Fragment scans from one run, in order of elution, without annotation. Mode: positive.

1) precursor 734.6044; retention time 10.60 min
125.005 28
184.082 650
185.085 37
236.248 20
252.281 57
264.279 257
265.265 93
266.267 22
270.290 38
272.270 164
273.275 31
282.291 762
283.294 151
300.302 275
301.304 65
314.282 38
318.313 73
326.282 24
339.299 51
340.304 42
344.290 27
506.507 31
518.518 78
536.524 248
537.528 102
538.531 26
554.536 999
555.539 368
556.542 102
557.543 23
572.546 533
573.549 199
574.551 53
591.555 23
592.559 30
734.599 27

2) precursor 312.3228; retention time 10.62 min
95.088 63
98.987 67
100.960 51
109.101 71
111.118 81
116.056 78
133.983 80
135.115 75
136.125 85
137.104 68
139.109 73
141.979 58
143.002 68
144.140 87
148.086 57
155.032 63
156.061 71
159.115 90
172.175 78
180.094 72
190.091 51
196.107 60
213.222 64
227.058 66
230.135 51
237.151 54
258.142 62
270.996 49
273.061 58
283.057 59
285.219 62
297.737 66
299.172 66
299.207 58
310.302 95
312.324 999

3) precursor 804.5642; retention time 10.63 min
95.086 12
109.101 21
123.116 14
125.000 14
133.103 13
146.981 313
164.993 12
184.073 999
185.075 80
186.078 19
198.086 22
261.214 12
263.234 16
265.256 12
267.267 16
307.303 11
361.270 11
387.283 14
443.242 11
465.233 19
502.331 19
506.348 15
603.527 139
604.524 14
605.538 12
617.517 13
619.518 15
623.494 12
625.508 329
626.506 18
716.481 11
749.499 217
750.504 26
770.562 15
786.572 18
802.614 37

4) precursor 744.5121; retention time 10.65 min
95.083 16
109.096 33
111.116 17
121.093 15
123.114 22
124.995 28
135.109 19
137.123 16
146.974 26
149.124 13
153.160 15
184.064 999
185.067 46
191.172 14
245.213 15
247.230 16
263.221 16
265.236 18
267.253 40
306.268 20
307.272 17
308.279 27
337.254 23
339.274 18
341.288 18
601.477 21
603.499 307
603.573 13
604.503 148
605.514 299
606.519 77
607.525 15
682.454 13
683.456 53
684.457 33
742.534 17

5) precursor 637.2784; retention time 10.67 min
147.129 30
160.077 31
175.017 37
184.067 63
197.071 35
209.114 37
215.137 47
239.037 84
245.048 34
246.793 44
271.195 58
272.201 48
274.080 72
283.099 50
285.083 36
287.132 30
295.098 36
313.111 30
313.179 34
317.188 34
323.206 36
337.008 35
353.180 35
355.174 32
361.261 32
369.171 33
393.071 48
449.128 246
449.213 33
450.131 80
525.169 48
526.155 35
581.219 152
582.216 87
619.319 31
637.277 999

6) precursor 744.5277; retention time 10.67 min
95.085 18
97.098 11
98.981 15
109.099 30
111.115 12
121.096 27
123.115 15
124.995 18
135.111 15
137.128 11
155.003 11
175.140 11
184.067 999
185.071 51
186.069 18
247.230 15
249.246 11
263.226 14
265.242 16
267.258 16
306.266 13
308.281 14
337.259 17
341.294 12
361.257 12
505.336 10
537.498 13
603.508 221
604.513 97
604.623 13
605.524 206
606.525 63
607.530 26
683.470 18
684.468 13
742.539 15

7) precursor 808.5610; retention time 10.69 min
95.086 11
124.997 33
146.980 473
147.983 18
164.990 14
175.141 12
184.070 999
185.075 25
207.992 13
263.230 15
267.260 12
361.262 11
465.226 27
466.226 14
469.253 11
524.295 15
603.518 145
604.520 65
605.525 18
625.499 298
626.503 136
627.506 45
627.562 19
749.488 290
750.492 119
751.496 26
808.561 374

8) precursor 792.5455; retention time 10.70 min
98.983 10
109.100 19
121.099 11
123.115 16
124.999 44
125.131 10
135.114 22
155.010 13
184.070 999
185.073 197
186.075 87
187.078 21
265.246 48
267.264 20
268.264 12
339.281 29
341.296 32
352.273 31
353.277 14
354.293 11
604.521 11
605.534 427
606.537 202
607.540 50
608.542 10
788.584 14
789.587 31

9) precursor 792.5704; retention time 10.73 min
95.088 14
109.104 19
111.119 15
121.103 13
123.119 13
125.002 22
137.134 12
155.012 16
184.076 999
185.078 193
186.079 91
187.082 17
265.256 17
267.272 25
339.293 27
341.306 34
352.285 39
421.275 13
604.535 12
605.552 434
606.555 219
607.559 62
608.561 12
788.614 14
789.611 22

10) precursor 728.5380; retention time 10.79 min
97.069 47
107.082 44
109.101 65
111.115 76
121.098 60
125.129 45
135.114 70
146.978 206
177.164 49
184.070 704
185.073 67
263.233 74
265.246 51
294.310 117
306.271 57
307.296 113
308.295 59
335.255 51
337.266 999
338.269 206
339.281 558
340.285 76
365.297 44
392.285 180
520.497 48
542.475 671
543.481 374
544.479 120
587.522 94
588.527 61
589.526 46
666.466 571
667.470 485
668.471 94
725.539 371
726.539 174

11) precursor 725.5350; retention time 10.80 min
109.100 28
112.030 31
146.979 490
149.128 41
161.130 33
165.090 23
177.121 23
184.069 463
185.073 93
186.073 98
263.229 26
264.266 30
280.253 48
292.297 35
294.311 24
307.289 53
312.310 30
337.265 400
338.268 55
339.282 92
340.285 35
361.254 24
392.282 50
393.287 32
502.483 50
503.484 27
520.491 35
542.474 999
543.478 360
544.483 107
587.521 70
666.462 858
667.468 290
668.470 115
722.579 28
725.534 356

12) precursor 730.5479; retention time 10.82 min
98.983 40
121.099 73
135.115 55
146.979 32
149.137 34
163.143 61
184.069 999
185.074 31
264.256 35
265.240 46
282.272 28
289.281 27
294.305 56
306.278 44
307.290 75
308.286 37
337.265 652
338.268 127
339.279 383
340.283 55
392.282 154
393.283 53
502.484 28
542.471 41
543.469 48
544.479 54
554.506 30
587.521 60
588.527 28
589.535 30
591.517 100
592.510 36
668.472 82
669.471 46
727.534 66
728.531 38

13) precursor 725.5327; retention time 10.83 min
109.100 20
121.099 30
123.116 36
133.098 29
135.116 26
146.978 296
147.984 26
184.069 459
185.073 69
186.071 48
206.054 26
263.227 26
264.261 25
280.261 25
294.307 66
307.295 46
337.264 263
338.270 29
339.279 81
340.281 20
361.257 21
392.276 71
502.485 42
503.484 30
520.493 40
542.473 999
542.578 30
543.475 369
544.478 97
587.518 20
666.460 900
667.463 299
668.469 50
669.478 22
722.590 22
725.532 452

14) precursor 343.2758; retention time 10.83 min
49.004 51
93.070 31
95.074 33
96.082 87
98.963 47
103.993 29
105.031 39
110.094 27
123.116 38
124.996 340
126.001 30
135.043 28
135.117 31
142.163 33
147.106 35
166.063 41
171.078 43
176.983 29
182.019 36
184.068 999
185.072 160
186.079 51
194.193 30
197.234 37
204.107 31
222.215 36
237.231 30
256.259 52
257.259 35
262.305 33
263.897 31
264.261 857
264.711 29
265.265 219
266.270 44
297.227 30

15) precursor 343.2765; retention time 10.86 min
90.106 31
95.075 42
97.066 37
97.098 36
98.982 43
104.104 33
105.028 38
105.072 45
109.099 33
113.099 49
121.101 37
124.998 234
135.110 32
140.090 32
141.056 44
148.029 34
149.127 81
166.063 37
183.904 38
184.069 999
185.074 157
186.073 61
222.219 31
225.107 32
238.133 31
251.064 40
254.839 38
255.220 34
256.257 37
264.260 626
264.305 30
265.267 194
266.260 40
267.091 32
282.270 32
289.283 30

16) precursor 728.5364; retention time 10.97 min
109.100 52
111.115 39
121.100 50
123.115 79
133.101 47
135.115 61
146.980 92
147.116 44
149.132 72
155.010 41
163.142 48
184.069 393
185.075 47
265.243 50
294.308 72
306.268 74
307.290 168
308.291 46
337.265 999
338.267 278
339.280 448
340.285 42
341.294 44
390.269 45
392.279 183
393.286 52
466.312 41
542.474 404
543.477 282
587.519 49
588.531 72
666.463 309
667.466 210
668.466 55
725.539 136
726.533 142

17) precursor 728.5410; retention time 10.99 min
109.101 62
111.118 41
121.101 94
146.980 180
147.114 43
161.131 78
184.070 735
247.237 91
263.231 43
265.250 56
294.310 75
306.274 56
307.292 211
308.292 73
337.267 999
338.270 276
339.283 680
340.288 111
341.289 69
392.284 195
393.284 47
466.322 45
502.487 49
520.510 57
542.478 398
543.483 190
544.481 52
587.523 78
588.530 81
589.538 48
590.554 69
591.519 54
666.469 201
667.470 169
725.539 125
726.544 103

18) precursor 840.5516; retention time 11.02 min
111.115 24
124.996 33
138.053 28
146.979 100
149.128 22
184.071 999
185.073 99
186.076 21
204.086 36
376.106 24
388.177 22
469.252 22
529.270 21
547.419 22
569.404 92
570.408 40
571.409 30
587.341 35
639.481 51
653.535 27
655.481 25
655.547 49
656.563 25
657.490 92
658.490 40
693.393 187
694.397 65
752.465 253
753.473 93
764.483 26
778.592 23
779.481 21
781.477 57
823.547 22
838.609 27
840.551 130

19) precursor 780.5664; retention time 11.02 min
98.984 23
105.070 24
109.100 23
119.086 21
123.115 23
124.997 47
146.980 111
147.118 21
184.071 999
185.072 49
186.076 35
264.263 30
361.267 108
362.266 44
387.282 48
388.286 23
389.295 49
392.285 33
420.316 33
526.316 26
536.428 50
575.488 34
597.478 32
599.487 53
600.492 31
602.505 69
603.512 52
604.509 22
618.500 29
639.566 41
640.567 29
641.568 57
721.465 33
722.471 28
723.481 32
778.525 35

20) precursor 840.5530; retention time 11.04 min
124.998 30
146.981 150
184.071 999
185.074 92
186.075 24
206.050 28
245.016 24
304.089 24
315.093 30
329.105 34
363.098 51
376.101 30
418.147 27
528.333 53
569.407 179
570.409 79
628.375 30
639.483 67
640.482 33
655.548 26
656.539 23
657.488 174
657.567 25
658.492 61
665.398 26
693.395 183
694.397 117
695.404 29
752.466 289
753.469 132
754.468 26
763.466 32
779.583 25
781.484 53
823.547 23
840.549 116

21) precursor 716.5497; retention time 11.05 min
48.992 12
109.099 23
124.999 37
136.136 12
184.071 846
185.072 23
186.076 12
247.239 50
250.251 16
252.264 200
253.266 36
254.245 22
264.264 999
265.267 176
272.254 72
273.253 16
282.274 151
283.279 14
339.288 14
444.349 16
506.480 107
507.485 35
508.489 17
518.481 265
518.567 15
519.483 125
520.494 51
521.500 24
536.492 188
537.495 78
538.500 32
575.485 13
577.516 28
577.570 13
698.541 56
699.545 25

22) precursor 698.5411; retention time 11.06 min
93.067 29
109.102 31
113.095 31
120.971 36
121.094 28
124.999 29
128.163 35
133.092 29
137.129 36
142.075 35
149.128 33
165.201 29
171.100 30
181.091 31
184.070 999
187.083 29
227.160 30
247.239 31
264.262 135
265.269 63
279.264 37
305.287 35
306.095 32
313.164 29
313.265 100
314.264 30
331.212 29
339.290 110
339.320 38
364.250 40
415.356 35
440.355 30
477.249 46
518.478 63
561.509 29
650.356 31

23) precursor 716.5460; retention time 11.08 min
109.099 17
124.998 23
135.112 18
184.070 592
185.071 42
211.203 16
247.236 20
248.240 14
252.263 224
253.266 54
254.242 35
254.267 17
264.263 999
265.265 247
266.272 25
272.253 65
273.251 19
282.272 135
283.279 16
296.249 17
312.243 15
490.477 14
506.478 99
507.482 27
508.488 15
518.477 298
519.480 126
520.488 51
521.492 32
536.487 201
537.494 63
538.501 33
539.513 15
577.498 15
698.534 77
699.541 27

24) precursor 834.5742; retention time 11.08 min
123.114 34
124.997 76
138.051 63
146.979 620
147.984 39
164.989 37
184.069 999
185.072 46
205.082 38
206.050 33
246.226 32
264.259 33
573.462 38
575.487 169
576.489 47
605.534 31
629.530 174
630.535 145
631.536 57
649.500 52
650.572 50
651.514 377
652.514 226
652.583 93
653.515 83
653.575 36
654.523 32
654.592 37
665.603 54
774.479 37
775.499 366
776.507 250
776.568 50
777.509 41
777.568 82
834.573 431

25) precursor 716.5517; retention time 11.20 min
124.998 11
184.071 225
247.238 26
252.264 205
253.269 42
254.244 14
264.264 999
265.267 176
266.274 29
272.253 51
282.274 117
283.278 14
506.483 61
507.485 22
518.482 217
519.485 77
520.495 59
521.502 19
536.492 145
537.494 60
538.503 12
698.540 61
699.546 31

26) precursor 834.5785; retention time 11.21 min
119.081 19
123.120 21
124.999 29
135.009 17
146.980 348
149.131 20
163.163 17
184.071 999
185.075 46
204.085 24
267.261 19
491.245 17
575.485 21
576.492 17
629.538 97
630.535 55
631.540 21
633.407 16
646.600 16
650.566 19
651.518 301
652.520 88
652.579 55
653.527 37
653.585 22
654.595 26
773.490 20
774.566 26
775.507 195
776.509 64
776.568 49
777.512 38
777.575 24
778.579 21
832.556 24
834.580 300

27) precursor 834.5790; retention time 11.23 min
109.099 23
123.118 19
124.997 31
138.054 19
146.980 314
147.983 22
155.149 16
184.071 999
184.947 17
185.073 53
267.271 20
491.240 32
491.286 16
528.330 16
573.474 29
575.492 38
591.366 18
605.540 19
629.535 135
630.541 47
647.544 21
650.506 17
650.570 19
651.516 323
652.521 138
652.585 48
653.528 35
653.594 42
774.551 19
775.505 254
776.511 100
776.573 65
777.509 30
777.571 17
777.587 32
834.577 391

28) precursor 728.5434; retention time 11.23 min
95.085 26
107.085 12
109.099 23
121.102 18
124.997 18
135.116 12
137.129 15
146.981 56
147.116 16
163.144 12
164.984 13
184.071 999
185.074 63
211.209 13
263.233 27
265.249 23
294.311 30
306.270 21
307.291 42
308.296 23
337.267 222
338.271 82
339.282 143
340.285 54
365.300 12
390.263 13
392.282 80
393.293 20
544.492 38
545.495 20
587.534 20
588.513 14
589.540 30
666.469 17
668.485 49
669.488 11

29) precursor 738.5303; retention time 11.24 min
118.083 27
119.085 28
122.108 34
125.002 27
125.096 33
129.137 30
131.935 30
146.980 91
149.134 27
163.151 25
167.035 30
184.071 699
185.076 144
186.077 50
249.142 29
306.270 26
308.297 34
337.281 42
362.275 30
407.293 34
416.197 26
485.310 26
530.657 26
597.475 89
598.479 57
599.485 68
601.502 37
603.526 36
644.292 26
680.490 34
681.474 28
683.479 39
720.947 34
727.290 26
735.555 54
738.531 999

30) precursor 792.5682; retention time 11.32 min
97.104 13
107.089 11
109.103 18
111.119 23
123.119 13
125.002 28
135.119 19
146.984 30
184.076 999
185.080 138
186.081 65
187.080 20
247.246 11
264.271 36
265.257 22
266.259 13
267.272 37
268.275 16
339.293 21
340.295 11
341.308 35
342.303 16
352.288 41
353.289 13
354.302 19
518.495 18
536.509 15
605.554 435
606.558 206
607.561 64
608.570 15
613.519 12
655.567 28
788.614 22
789.623 15
790.552 11

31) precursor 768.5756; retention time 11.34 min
97.101 26
120.972 24
125.001 28
145.108 24
146.984 136
155.015 23
164.998 25
184.076 999
185.081 52
203.179 18
267.275 19
332.299 20
337.279 19
338.276 19
339.290 18
341.307 54
389.310 24
390.313 22
563.540 33
564.543 29
565.557 23
585.521 63
625.524 35
627.534 44
628.540 31
629.554 145
630.555 53
631.564 51
708.489 18
709.517 99
710.522 53
711.526 62
712.543 19
753.532 19
766.570 20
768.586 96

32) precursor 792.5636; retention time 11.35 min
95.087 32
97.102 11
109.103 12
120.968 14
123.120 23
125.002 16
135.119 15
146.983 34
155.012 15
184.076 999
185.079 158
186.080 81
186.116 12
247.244 17
264.272 47
265.255 41
266.259 12
267.270 24
339.288 45
341.307 35
352.286 57
353.288 19
354.299 15
421.279 11
536.505 16
603.534 13
604.534 12
605.553 507
606.555 241
607.557 69
608.563 13
613.521 24
655.568 24
737.515 13
788.609 18
789.612 23

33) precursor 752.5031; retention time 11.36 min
95.088 12
104.106 10
109.102 10
123.115 13
124.998 26
131.083 10
138.050 13
146.979 205
164.007 16
184.070 999
185.072 156
186.075 34
189.158 10
211.202 11
294.307 21
307.292 18
330.276 13
335.243 13
361.264 77
362.272 19
363.280 26
389.296 11
392.282 30
393.291 12
413.191 13
547.456 49
548.459 27
569.440 117
570.446 48
611.527 13
613.538 37
693.427 85
694.430 31
748.597 12
749.603 35
752.499 105

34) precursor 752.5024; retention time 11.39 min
95.084 14
109.101 19
120.961 13
121.099 22
124.997 34
135.118 14
146.979 127
161.131 12
163.104 13
164.004 20
184.070 999
185.072 145
186.076 41
213.161 15
290.286 14
294.307 16
307.296 26
339.282 13
361.263 70
362.269 28
363.280 26
364.285 15
392.282 37
465.231 22
547.461 41
548.461 18
569.439 117
570.442 47
613.533 34
693.424 75
694.428 52
695.439 16
748.599 14
749.601 40
750.610 13
752.497 102

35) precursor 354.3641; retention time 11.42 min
64.052 19
86.097 16
97.063 17
102.088 35
107.085 15
116.104 31
124.115 14
124.998 40
130.070 15
131.138 25
135.122 20
144.137 19
150.960 24
158.148 49
172.162 14
184.070 155
185.078 20
186.178 32
189.116 27
204.012 17
220.070 14
228.224 20
230.140 17
243.095 14
254.129 16
264.261 45
269.101 14
270.272 19
272.262 15
284.287 485
285.211 15
285.290 89
286.296 23
312.315 23
348.861 18
354.363 999

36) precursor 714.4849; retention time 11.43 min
98.986 12
135.114 13
136.115 11
137.129 13
146.980 12
175.145 10
184.070 999
185.074 24
252.264 57
263.232 15
264.262 180
265.265 23
272.252 23
282.271 17
506.479 36
518.478 41
519.483 18
520.492 10
536.483 23
537.499 15
538.503 37
556.506 12
573.472 142
574.473 30
575.480 42
698.533 16

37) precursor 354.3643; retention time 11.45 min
91.064 42
103.122 49
109.101 50
125.001 86
128.102 41
148.088 53
151.144 39
155.084 39
158.150 41
174.195 36
179.162 47
183.108 34
184.070 349
184.115 55
185.082 44
186.999 41
191.170 38
200.079 39
205.184 38
228.224 39
229.057 52
230.135 41
230.790 47
255.122 47
264.262 123
265.315 44
277.129 40
284.290 547
284.336 43
285.295 84
287.155 37
302.298 35
311.193 37
338.274 52
352.353 38
354.365 999

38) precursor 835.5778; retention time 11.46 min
104.108 12
124.998 23
144.062 14
145.100 12
146.979 216
168.063 11
184.070 999
185.073 162
186.074 46
204.085 27
264.265 14
265.245 18
361.265 12
366.134 12
491.243 20
506.352 11
550.305 12
575.487 24
629.535 57
630.541 26
650.565 13
651.512 175
652.519 79
652.583 30
653.528 15
654.600 17
775.504 127
776.505 73
776.568 58
777.516 22
777.570 12
778.571 12
831.548 19
832.552 36
833.555 13
835.578 106

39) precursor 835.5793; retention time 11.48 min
123.118 16
124.999 27
138.051 12
146.980 178
184.070 999
185.072 172
186.075 49
204.083 32
207.994 10
222.083 11
283.012 10
361.264 11
506.346 11
551.315 10
575.491 32
629.533 34
630.539 17
631.556 11
649.506 11
650.499 11
650.568 12
651.514 144
652.516 77
652.579 28
653.523 16
653.585 15
654.579 11
775.501 95
776.504 60
776.563 29
777.518 17
777.592 11
831.553 28
832.554 25
833.554 16
835.584 64

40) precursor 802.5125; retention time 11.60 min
124.998 19
146.979 155
184.070 999
185.071 46
186.074 10
239.231 10
313.266 24
478.317 13
487.206 15
597.466 28
598.473 17
619.451 216
620.455 85
621.459 18
743.441 109
744.442 77
745.444 23
800.597 17
802.511 147

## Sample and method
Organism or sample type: Homo sapiens
Instrument: maXis
Study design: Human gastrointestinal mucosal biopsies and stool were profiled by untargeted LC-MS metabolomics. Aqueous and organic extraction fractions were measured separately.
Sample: material: gastrointestinal mucosal biopsy or stool; method: organic extract, maXis
Title: Human dataset
Repository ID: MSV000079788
